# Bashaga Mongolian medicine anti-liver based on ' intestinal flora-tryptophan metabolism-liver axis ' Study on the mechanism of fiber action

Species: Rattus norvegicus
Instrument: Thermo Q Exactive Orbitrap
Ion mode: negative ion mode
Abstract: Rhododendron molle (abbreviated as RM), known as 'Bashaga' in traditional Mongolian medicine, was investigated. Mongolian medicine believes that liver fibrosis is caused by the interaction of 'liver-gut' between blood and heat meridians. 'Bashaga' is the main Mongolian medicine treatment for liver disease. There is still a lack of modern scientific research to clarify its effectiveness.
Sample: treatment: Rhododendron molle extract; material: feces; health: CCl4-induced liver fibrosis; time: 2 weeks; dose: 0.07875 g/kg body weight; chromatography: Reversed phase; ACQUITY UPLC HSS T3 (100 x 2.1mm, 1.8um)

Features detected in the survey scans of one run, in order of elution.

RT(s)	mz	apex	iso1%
542	391.2257	3.6e4	-
542	599.3951	2.8e4	-
545	477.3586	5.8e5	32
545	271.2279	4.8e5	-
545	463.3795	4.6e5	35
545	363.2212	3.3e5	28
545	521.2941	2.7e5	30
545	517.0571	1.1e5	-
545	410.2524	7.5e4	-
545	519.0538	6.2e4	-
545	429.3009	5.8e4	-
545	327.2543	4.4e4	-
545	673.5393	3.9e4	-
547	298.2389	3.9e5	-
547	436.2372	1.5e5	-
547	347.2591	1.5e5	-
547	350.1257	1.3e5	-
547	331.2314	1.0e5	-
547	537.2897	9.3e4	-
547	461.1042	8.8e4	-
547	526.3746	8.7e4	-
547	333.1353	8.2e4	-
547	667.4206	7.2e4	-
547	533.2913	6.9e4	-
547	405.1775	5.5e4	-
547	311.2593	5.4e4	-
547	477.3038	4.4e4	-
547	442.1890	4.1e4	-
549	459.3482	5.9e5	26
549	494.1899	4.7e5	-
549	521.2209	4.5e5	29
549	503.3451	4.4e5	-
549	399.2862	3.1e5	-
549	538.1287	3.0e5	24
549	536.1320	2.7e5	-
549	416.2766	2.6e5	-
549	353.2808	2.2e5	-
549	118.8984	1.9e5	-
549	527.3034	1.0e5	39
549	562.2232	8.5e4	-
549	116.9316	7.2e4	-
549	510.2920	6.7e4	-
549	166.0217	6.5e4	-
549	533.3847	6.5e4	-
549	167.8358	4.9e4	-
549	121.9428	4.8e4	-
549	148.9691	4.6e4	-
549	495.3692	4.2e4	-
551	295.2279	2.9e5	-
551	457.3321	2.6e5	-
551	459.3121	2.4e5	23
551	504.2186	1.9e5	-
551	489.3584	1.6e5	-
551	463.3429	1.4e5	-
551	435.3482	1.4e5	-
551	543.3693	1.0e5	-
551	405.3011	8.8e4	-
551	387.2910	8.5e4	-
551	116.9310	5.3e4	-
551	185.9104	4.3e4	-
551	249.9968	3.3e4	-
553	519.2784	1.2e5	-
553	966.5746	4.9e4	-
555	533.2579	5.0e5	33
555	479.3379	3.7e5	-
555	568.3617	3.1e5	22
555	453.3010	2.4e5	-
555	118.9256	2.2e5	-
555	461.3274	2.2e5	-
555	428.1175	1.2e5	-
555	508.3728	1.1e5	-
555	177.8440	7.4e4	-
555	547.1149	3.5e4	-
557	398.1763	5.2e5	-
557	354.1871	5.1e5	30
557	467.1725	4.9e5	37
557	701.4502	4.7e5	-
557	621.5072	4.4e5	-
557	335.2358	4.1e5	-
557	434.1529	4.1e5	29
557	440.1869	3.5e5	-
557	383.2203	3.1e5	-
557	467.1562	2.6e5	-
557	464.0940	2.4e5	-
557	443.3163	1.9e5	-
557	580.3334	1.9e5	-
557	429.2169	1.9e5	-
557	454.2024	1.9e5	-
557	529.3206	1.7e5	-
557	442.1656	1.5e5	-
557	403.1791	1.4e5	-
557	425.2050	1.3e5	-
557	553.3149	1.3e5	-
557	769.4361	1.2e5	-
557	464.1796	1.2e5	-
557	481.1695	1.1e5	-
557	451.2071	8.8e4	-
557	319.2272	2.9e4	-
560	451.3274	5.4e5	26
560	299.2451	5.0e5	-
